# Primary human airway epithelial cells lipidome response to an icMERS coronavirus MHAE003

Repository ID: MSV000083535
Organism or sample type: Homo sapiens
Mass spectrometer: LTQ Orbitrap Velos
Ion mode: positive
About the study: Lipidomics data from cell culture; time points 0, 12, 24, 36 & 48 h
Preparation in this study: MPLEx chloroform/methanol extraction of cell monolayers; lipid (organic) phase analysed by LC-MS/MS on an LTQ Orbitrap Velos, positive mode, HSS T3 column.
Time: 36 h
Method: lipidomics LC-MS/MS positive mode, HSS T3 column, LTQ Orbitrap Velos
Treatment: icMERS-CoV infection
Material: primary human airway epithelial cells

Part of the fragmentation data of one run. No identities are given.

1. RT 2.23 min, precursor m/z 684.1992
149.0444 43
167.0547 14
221.0836 39
223.0618 6
225.0421 39
239.0941 23
281.0497 11
285.0090 33
299.0602 21
341.0166 42
355.0688 31
359.0274 100
400.9833 12
418.9947 10

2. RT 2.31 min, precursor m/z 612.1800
149.0443 26
221.0834 36
239.0935 17
281.0506 11
285.0085 27
287.0052 20
299.0606 19
301.0571 15
355.0685 64
356.0693 35
357.0660 100
402.9798 12
417.0323 13
420.9914 11

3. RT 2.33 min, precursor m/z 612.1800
221.1144 4
281.1765 6
283.1967 4
355.1921 46
356.1705 34
357.2071 100
373.2531 4
579.3404 7
595.3088 9

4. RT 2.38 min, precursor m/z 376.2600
288.2059 15
295.3505 19
302.3697 25
313.3289 87
316.1915 32
317.1827 28
330.6871 14
331.3210 84
331.9924 19
334.2902 23
334.9836 31
341.3371 20
358.2836 54
359.2372 100

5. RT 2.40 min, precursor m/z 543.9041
327.3994 14
383.3892 16
412.2110 13
425.3333 14
472.2390 15
480.8540 33
481.5638 37
483.7037 15
484.3809 15
499.2338 26
500.2543 17
512.8993 13
525.9913 100
527.1453 81

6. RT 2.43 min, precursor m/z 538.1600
149.0443 61
151.0407 15
167.0548 20
281.0501 42
282.0507 17
283.0477 48
299.0605 83
300.0618 33
301.0581 91
346.9726 15
361.0237 15
416.0361 17
417.0333 100
505.1042 25

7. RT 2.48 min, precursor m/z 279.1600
123.0089 4
149.1195 26
157.8865 3
160.0410 3
181.1339 6
205.1169 100
218.9749 19
219.7473 5
222.2395 3
233.2274 3
238.1267 3
261.3234 49

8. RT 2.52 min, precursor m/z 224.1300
58.0867 5
125.0339 9
146.0994 4
164.1608 20
165.1654 20
178.2103 10
179.1768 3
183.1671 15
196.2348 9
206.2002 100
207.2619 25

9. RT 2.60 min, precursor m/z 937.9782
251.9962 67
394.8807 26
619.8052 34
631.4712 100
692.2014 36
705.7114 62
819.3956 33
826.1400 55
832.5304 37
894.7031 33
896.6335 52
898.6284 28
919.7694 73
928.0940 94

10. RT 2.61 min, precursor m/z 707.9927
503.2005 5
523.7145 6
526.6639 6
535.2209 9
579.0854 5
591.5844 10
607.7501 15
627.3628 6
663.6765 100
673.6144 20
677.8828 10
689.7615 10
690.5703 15
691.6627 36

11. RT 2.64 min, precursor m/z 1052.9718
203.8111 42
271.1713 36
344.9377 59
545.1860 37
561.6772 43
578.5564 31
589.3805 28
741.2244 33
771.4946 49
952.5996 35
984.8143 37
1009.2700 100
1034.0637 40
1045.2432 77

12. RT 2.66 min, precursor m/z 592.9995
367.3564 11
459.4472 12
473.4970 15
491.4756 9
511.4737 14
529.4974 22
531.8853 9
532.5681 8
549.6848 10
568.0115 17
570.3857 8
574.6048 41
575.5920 100
576.5597 62

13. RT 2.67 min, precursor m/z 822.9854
443.4918 44
487.1624 43
613.0129 47
664.6111 80
692.4788 74
762.6018 36
773.8192 45
779.9246 55
786.6844 65
790.6971 91
791.3514 39
804.5433 38
805.5914 100
806.9917 75

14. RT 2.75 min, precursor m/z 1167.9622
291.9142 31
408.7825 40
509.4537 31
574.7043 30
663.9318 29
763.0558 30
928.2222 35
934.8651 32
1110.2531 48
1118.8066 35
1138.7499 31
1141.4929 32
1150.7327 100
1154.8574 36

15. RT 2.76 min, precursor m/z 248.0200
99.0446 5
115.0386 5
130.0865 5
144.1014 8
145.0505 5
149.0590 5
159.0649 100
188.0910 6
190.0956 4
202.0848 5
202.1198 8
220.1317 4
230.0776 6
230.1112 10

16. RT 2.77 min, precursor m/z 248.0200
90.0299 4
106.0873 6
137.1019 4
150.1839 5
159.1497 33
171.1808 5
192.2176 13
204.2288 5
213.2396 9
216.2416 10
217.0331 4
219.1980 10
229.1761 14
231.2437 100

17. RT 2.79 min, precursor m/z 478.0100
239.1659 100
240.1480 24
415.4706 4
433.3925 4
459.5019 12
460.4181 41
461.3678 16
469.2162 4

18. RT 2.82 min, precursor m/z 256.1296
156.1381 11
174.1486 100
256.1306 24

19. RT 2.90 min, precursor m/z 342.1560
213.0841 24
256.2548 3
286.3067 3
297.3175 18
310.2999 4
325.2802 100

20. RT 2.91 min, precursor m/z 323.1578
123.1168 3
220.1077 17
221.0925 8
238.1178 4
239.1020 100
260.1104 5
304.1654 11
305.1700 3
323.1548 6

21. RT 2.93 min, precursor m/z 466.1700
99.0437 4
133.0854 11
179.0463 14
193.7745 3
337.0245 15
393.0849 100
409.1172 14
410.1188 26
436.1180 3
449.1479 21

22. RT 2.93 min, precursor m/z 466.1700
409.2361 8
410.2636 5
449.3126 100

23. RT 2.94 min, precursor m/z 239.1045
81.0114 4
126.8484 4
132.8736 17
134.1356 57
141.1849 5
177.2130 12
178.1919 20
196.2094 18
198.2059 12
204.1328 11
204.8835 5
222.2648 100
223.2848 83
237.2274 21

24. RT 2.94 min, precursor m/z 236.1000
97.0884 10
150.0309 1
154.1222 4
177.0545 1
178.0622 11
219.1013 19
236.1040 100

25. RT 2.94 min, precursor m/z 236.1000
154.1687 14
219.2350 100
220.1864 4

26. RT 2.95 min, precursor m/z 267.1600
139.1802 4
161.1853 5
165.0288 7
179.1562 5
181.1802 4
183.2126 13
193.2353 9
197.1667 11
203.2618 8
221.2821 46
222.0214 4
225.2144 11
239.2753 6
249.2641 100

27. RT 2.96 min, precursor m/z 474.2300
123.1583 6
216.1961 94
216.9496 17
236.2129 9
260.3004 100
342.3789 7
411.5067 11
429.4120 18
439.2523 14
455.4064 8
456.5023 37
457.4323 97
465.3705 17
466.0500 59

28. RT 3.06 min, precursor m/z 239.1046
89.1248 34
133.0967 100
151.0216 8
165.0878 5
166.9996 4
195.2192 11
196.0742 3
211.2094 6
212.0614 5
220.1862 4
221.2697 56
222.2841 7

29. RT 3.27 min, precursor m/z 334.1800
97.0947 27
101.0312 39
109.0910 24
113.1101 19
115.0866 32
149.0803 16
167.2124 14
169.1146 45
171.1545 33
271.2502 24
289.2459 22
299.2942 24
316.3199 64
317.2581 100

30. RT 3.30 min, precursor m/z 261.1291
68.0790 62
83.0061 42
105.1267 39
119.0785 41
138.9012 45
139.8270 100
152.1798 42
167.0673 41
168.8575 88
172.9130 58
174.0344 52
176.9109 65
192.1668 54
232.8727 69
